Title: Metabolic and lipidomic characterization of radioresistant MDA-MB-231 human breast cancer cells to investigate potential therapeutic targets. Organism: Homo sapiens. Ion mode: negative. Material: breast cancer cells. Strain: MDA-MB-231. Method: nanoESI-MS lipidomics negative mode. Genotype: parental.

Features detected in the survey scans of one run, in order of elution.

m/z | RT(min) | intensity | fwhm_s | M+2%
567.9 | 0.02 | 3.1e3 | 3 | -
716.5 | 0.03 | 2.4e3 | 3 | -
538.8 | 0.03 | 3.8e3 | 4 | -
534.1 | 0.03 | 3.3e3 | 7 | -
582.2 | 0.03 | 3.3e3 | 3 | -
584.0 | 0.03 | 6.1e3 | 3 | -
631.0 | 0.03 | 2.3e3 | 1 | -
738.7 | 0.03 | 2.3e3 | 1 | -
508.5 | 0.03 | 2.7e3 | 3 | -
593.5 | 0.03 | 2.6e3 | 4 | -
987.7 | 0.03 | 2.4e3 | 2 | -
540.3 | 0.03 | 2.4e3 | 1 | -
794.6 | 0.04 | 4.6e3 | 1 | -
1065.8 | 0.04 | 2.4e3 | 2 | -
789.2 | 0.04 | 5.0e3 | 2 | -
807.7 | 0.04 | 5.7e3 | 1 | -
559.7 | 0.05 | 4.4e3 | 2 | -
864.6 | 0.05 | 3.5e3 | 3 | -
557.2 | 0.05 | 3.5e3 | 2 | -
581.6 | 0.05 | 2.4e3 | 2 | -
608.4 | 0.05 | 5.9e3 | 14 | -
558.6 | 0.05 | 5.2e3 | 6 | -
534.3 | 0.05 | 3.3e3 | 2 | -
759.8 | 0.05 | 5.5e3 | 2 | -
806.9 | 0.05 | 4.0e3 | 3 | -
795.4 | 0.05 | 3.1e3 | 3 | -
773.6 | 0.05 | 2.4e3 | 3 | -
792.4 | 0.05 | 3.3e3 | 4 | -
821.6 | 0.05 | 2.3e3 | 2 | -
616.0 | 0.05 | 4.2e3 | 8 | -
865.5 | 0.06 | 2.7e3 | 7 | -
889.7 | 0.06 | 2.5e3 | 3 | -
607.0 | 0.06 | 4.7e3 | 6 | -
861.8 | 0.06 | 3.7e3 | 1 | -
857.6 | 0.06 | 2.3e3 | 7 | -
835.3 | 0.06 | 4.2e3 | 1 | -
1088.3 | 0.06 | 2.6e3 | 10 | -
567.1 | 0.06 | 4.6e3 | 6 | -
789.6 | 0.06 | 4.4e3 | 1 | -
795.4 | 0.06 | 2.9e3 | 2 | -
634.0 | 0.06 | 2.4e3 | 9 | -
885.2 | 0.06 | 3.9e3 | 1 | -
630.9 | 0.06 | 3.3e3 | 5 | -
1040.1 | 0.06 | 2.6e3 | 4 | -
718.7 | 0.07 | 4.5e3 | 1 | -
568.4 | 0.07 | 3.3e3 | 2 | -
579.8 | 0.07 | 2.4e3 | 3 | -
807.0 | 0.07 | 4.8e3 | 4 | -
607.1 | 0.07 | 4.0e3 | 1 | -
750.5 | 0.07 | 2.8e3 | 6 | -
757.3 | 0.07 | 2.8e3 | 5 | -
1045.6 | 0.07 | 2.6e3 | 2 | -
740.5 | 0.07 | 2.6e3 | 2 | -
782.3 | 0.07 | 2.4e3 | 4 | -
600.3 | 0.07 | 2.4e3 | 4 | -
808.8 | 0.07 | 4.8e3 | 6 | -
833.8 | 0.07 | 3.7e3 | 6 | -
804.5 | 0.07 | 3.4e3 | 10 | -
805.3 | 0.07 | 3.0e3 | 3 | -
816.6 | 0.07 | 2.9e3 | 2 | -
835.5 | 0.07 | 5.7e3 | 5 | -
761.6 | 0.07 | 4.7e3 | 5 | -
616.3 | 0.07 | 4.1e3 | 1 | -
1014.7 | 0.07 | 4.0e3 | 1 | -
795.4 | 0.07 | 3.0e3 | 2 | -
579.1 | 0.07 | 2.8e3 | 3 | -
534.5 | 0.08 | 4.5e3 | 1 | -
596.2 | 0.08 | 3.6e3 | 5 | -
540.0 | 0.08 | 3.5e3 | 2 | -
759.0 | 0.08 | 3.3e3 | 6 | -
746.6 | 0.08 | 2.5e3 | 7 | -
789.7 | 0.08 | 4.3e3 | 1 | -
775.5 | 0.08 | 3.1e3 | 6 | -
794.1 | 0.08 | 3.0e3 | 1 | -
776.6 | 0.08 | 3.0e3 | 5 | -
580.5 | 0.08 | 2.7e3 | 6 | -
757.5 | 0.08 | 2.7e3 | 2 | -
852.4 | 0.08 | 2.4e3 | 3 | -
578.4 | 0.08 | 3.3e3 | 3 | -
599.9 | 0.08 | 2.6e3 | 6 | -
1040.6 | 0.08 | 4.5e3 | 5 | -
1043.3 | 0.08 | 4.5e3 | 10 | -
776.8 | 0.08 | 3.5e3 | 2 | -
567.8 | 0.08 | 2.6e3 | 1 | -
538.9 | 0.08 | 5.2e3 | 12 | -
1043.9 | 0.08 | 4.6e3 | 5 | -
822.4 | 0.08 | 2.9e3 | 8 | -
778.6 | 0.08 | 2.8e3 | 2 | -
1069.5 | 0.08 | 2.5e3 | 3 | -
806.4 | 0.09 | 3.1e3 | 1 | -
888.4 | 0.09 | 2.6e3 | 3 | -
794.6 | 0.09 | 4.6e3 | 1 | -
819.4 | 0.09 | 3.8e3 | 5 | -
861.8 | 0.09 | 3.8e3 | 2 | -
805.4 | 0.09 | 3.7e3 | 5 | -
810.8 | 0.09 | 3.1e3 | 2 | -
872.6 | 0.09 | 2.7e3 | 1 | -
556.4 | 0.09 | 2.7e3 | 2 | -
611.3 | 0.09 | 4.6e3 | 5 | -
540.4 | 0.09 | 3.2e3 | 1 | -
613.0 | 0.09 | 3.1e3 | 1 | -
1068.4 | 0.09 | 2.9e3 | 15 | -
796.4 | 0.09 | 3.4e3 | 8 | -
1095.7 | 0.09 | 2.3e3 | 4 | -
842.3 | 0.09 | 2.3e3 | 5 | -
608.8 | 0.09 | 6.4e3 | 13 | -
509.4 | 0.09 | 4.1e3 | 2 | -
596.5 | 0.09 | 3.2e3 | 3 | -
1063.9 | 0.09 | 2.9e3 | 3 | -
1087.8 | 0.09 | 2.5e3 | 5 | -
648.2 | 0.09 | 2.4e3 | 3 | -
888.6 | 0.10 | 3.9e3 | 9 | -
1044.5 | 0.10 | 3.6e3 | 9 | -
550.8 | 0.10 | 2.6e3 | 1 | -
621.1 | 0.10 | 2.5e3 | 4 | -
583.0 | 0.10 | 6.1e3 | 4 | -
593.8 | 0.10 | 5.2e3 | 1 | -
559.9 | 0.10 | 4.3e3 | 3 | -
750.7 | 0.10 | 3.4e3 | 4 | -
749.6 | 0.10 | 2.9e3 | 4 | -
718.6 | 0.10 | 5.3e3 | 2 | -
582.5 | 0.10 | 5.0e3 | 4 | -
818.6 | 0.10 | 4.8e3 | 2 | -
595.0 | 0.10 | 4.0e3 | 5 | -
820.5 | 0.10 | 3.1e3 | 5 | -
844.5 | 0.10 | 3.0e3 | 4 | -
1064.4 | 0.10 | 2.8e3 | 11 | -
793.3 | 0.10 | 2.5e3 | 6 | -
540.2 | 0.10 | 4.3e3 | 7 | -
862.5 | 0.10 | 2.4e3 | 4 | -
789.7 | 0.11 | 5.6e3 | 4 | -
1045.8 | 0.11 | 3.3e3 | 3 | -
812.4 | 0.11 | 2.8e3 | 6 | -
777.6 | 0.11 | 2.4e3 | 4 | -
583.7 | 0.11 | 4.2e3 | 1 | -
508.6 | 0.11 | 2.8e3 | 3 | -
1034.5 | 0.11 | 2.6e3 | 2 | -
599.6 | 0.11 | 2.5e3 | 2 | -
1040.5 | 0.11 | 3.9e3 | 5 | -
550.2 | 0.11 | 2.9e3 | 8 | -
821.5 | 0.11 | 2.6e3 | 7 | -
834.7 | 0.11 | 4.1e3 | 2 | -
568.1 | 0.11 | 4.0e3 | 6 | -
539.4 | 0.11 | 3.5e3 | 1 | -
580.1 | 0.11 | 3.2e3 | 6 | -
552.1 | 0.11 | 3.2e3 | 4 | -
764.6 | 0.11 | 3.0e3 | 4 | -
510.1 | 0.11 | 2.7e3 | 13 | -
813.4 | 0.11 | 2.6e3 | 8 | -
613.9 | 0.11 | 2.6e3 | 6 | -
863.8 | 0.11 | 4.3e3 | 1 | -
809.7 | 0.11 | 4.0e3 | 9 | -
578.1 | 0.11 | 3.4e3 | 6 | -
606.3 | 0.11 | 3.2e3 | 4 | -
550.1 | 0.11 | 3.0e3 | 5 | -
862.7 | 0.11 | 3.0e3 | 1 | -
795.4 | 0.11 | 2.9e3 | 5 | -
1070.4 | 0.11 | 2.6e3 | 7 | -
851.6 | 0.11 | 2.6e3 | 5 | -
808.0 | 0.12 | 6.2e3 | 4 | -
766.5 | 0.12 | 5.0e3 | 3 | -
836.4 | 0.12 | 4.2e3 | 2 | -
633.0 | 0.12 | 3.6e3 | 5 | -
883.5 | 0.12 | 3.2e3 | 5 | -
1039.4 | 0.12 | 2.9e3 | 4 | -
719.6 | 0.12 | 2.8e3 | 8 | -
632.0 | 0.12 | 2.8e3 | 6 | -
509.1 | 0.12 | 4.9e3 | 5 | -
616.3 | 0.12 | 4.3e3 | 5 | -
889.6 | 0.12 | 3.3e3 | 4 | -
768.5 | 0.12 | 3.0e3 | 4 | -
581.1 | 0.12 | 2.9e3 | 7 | -
746.5 | 0.12 | 2.8e3 | 5 | -
597.0 | 0.12 | 2.8e3 | 2 | -
804.6 | 0.12 | 2.7e3 | 4 | -
795.7 | 0.12 | 2.7e3 | 2 | -
742.6 | 0.12 | 2.6e3 | 6 | -
792.7 | 0.12 | 2.5e3 | 4 | -
849.5 | 0.12 | 2.5e3 | 9 | -
578.1 | 0.12 | 3.7e3 | 8 | -
806.5 | 0.12 | 3.7e3 | 2 | -
820.5 | 0.12 | 3.4e3 | 3 | -
1062.3 | 0.12 | 2.9e3 | 9 | -
831.3 | 0.12 | 3.4e3 | 5 | -
821.6 | 0.12 | 3.3e3 | 5 | -
838.4 | 0.12 | 3.0e3 | 10 | -
783.5 | 0.12 | 2.9e3 | 4 | -
836.9 | 0.12 | 2.8e3 | 2 | -
1068.8 | 0.12 | 2.8e3 | 5 | -
557.5 | 0.12 | 2.6e3 | 2 | -
744.6 | 0.12 | 2.4e3 | 8 | -
535.9 | 0.12 | 5.0e3 | 2 | -
538.3 | 0.12 | 4.8e3 | 4 | -
861.6 | 0.12 | 4.2e3 | 5 | -
539.7 | 0.12 | 3.0e3 | 1 | -
769.5 | 0.12 | 2.4e3 | 7 | -
843.8 | 0.12 | 2.4e3 | 2 | -
794.4 | 0.13 | 6.3e3 | 4 | -
758.2 | 0.13 | 5.1e3 | 8 | -
1040.0 | 0.13 | 3.4e3 | 7 | -
